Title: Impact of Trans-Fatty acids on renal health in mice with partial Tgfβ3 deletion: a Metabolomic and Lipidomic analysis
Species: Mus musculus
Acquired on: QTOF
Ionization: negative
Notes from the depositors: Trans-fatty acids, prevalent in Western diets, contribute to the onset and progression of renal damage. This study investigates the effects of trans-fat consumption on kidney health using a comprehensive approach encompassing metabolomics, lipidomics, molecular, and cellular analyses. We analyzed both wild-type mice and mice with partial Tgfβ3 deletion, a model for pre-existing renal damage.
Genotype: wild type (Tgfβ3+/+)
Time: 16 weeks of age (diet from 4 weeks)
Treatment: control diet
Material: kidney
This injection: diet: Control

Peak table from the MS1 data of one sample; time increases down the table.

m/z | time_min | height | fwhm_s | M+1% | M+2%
365.889 | 31.19 | 1.0e3 | 84 | - | -
290.934 | 31.22 | 1.1e3 | 61 | - | -
164.836 | 31.22 | 9.4e2 | 23 | - | -
97.946 | 31.24 | 9.0e2 | 14 | - | -
398.885 | 31.26 | 1.2e3 | 90 | - | -
219.931 | 31.27 | 1.1e3 | 44 | - | -
94.918 | 31.29 | 2.0e3 | 163 | - | -
188.933 | 31.29 | 1.5e3 | 10 | - | -
680.057 | 31.29 | 1.3e3 | 314 | - | -
151.891 | 31.31 | 1.0e3 | 6 | - | -
130.888 | 31.32 | 1.8e3 | 382 | - | -
215.867 | 31.32 | 1.1e3 | 92 | - | -
236.947 | 31.32 | 9.5e2 | 16 | - | -
138.890 | 31.32 | 9.4e2 | 17 | - | -
413.001 | 31.32 | 9.2e2 | 15 | - | -
188.947 | 31.34 | 1.5e3 | 36 | - | -
95.953 | 31.34 | 1.1e3 | 72 | - | -
489.829 | 31.34 | 1.0e3 | 12 | - | -
303.881 | 31.34 | 9.3e2 | 18 | - | -
924.940 | 31.36 | 1.0e3 | 13 | - | -
108.989 | 31.36 | 9.4e2 | 20 | - | -
336.859 | 31.37 | 1.6e3 | 14 | - | -
308.861 | 31.37 | 1.1e3 | 23 | - | -
353.858 | 31.37 | 1.0e3 | 54 | - | -
372.900 | 31.37 | 1.0e3 | 59 | - | -
511.822 | 31.37 | 8.8e2 | 13 | - | -
262.911 | 31.39 | 1.2e3 | 110 | - | -
421.841 | 31.39 | 1.1e3 | 206 | - | -
236.928 | 31.39 | 1.1e3 | 63 | - | -
147.893 | 31.39 | 1.0e3 | 13 | - | -
90.905 | 31.41 | 2.7e3 | 492 | - | -
324.887 | 31.41 | 1.8e3 | 157 | - | -
163.924 | 31.41 | 1.5e3 | 6 | - | -
118.897 | 31.41 | 9.1e2 | 44 | - | -
291.887 | 31.41 | 8.8e2 | 34 | - | -
129.880 | 31.42 | 2.7e3 | 674 | - | -
1047.936 | 31.42 | 1.4e3 | 933 | - | -
336.877 | 31.42 | 1.4e3 | 14 | - | -
339.871 | 31.42 | 1.1e3 | 9 | - | -
181.925 | 31.42 | 1.0e3 | 19 | - | -
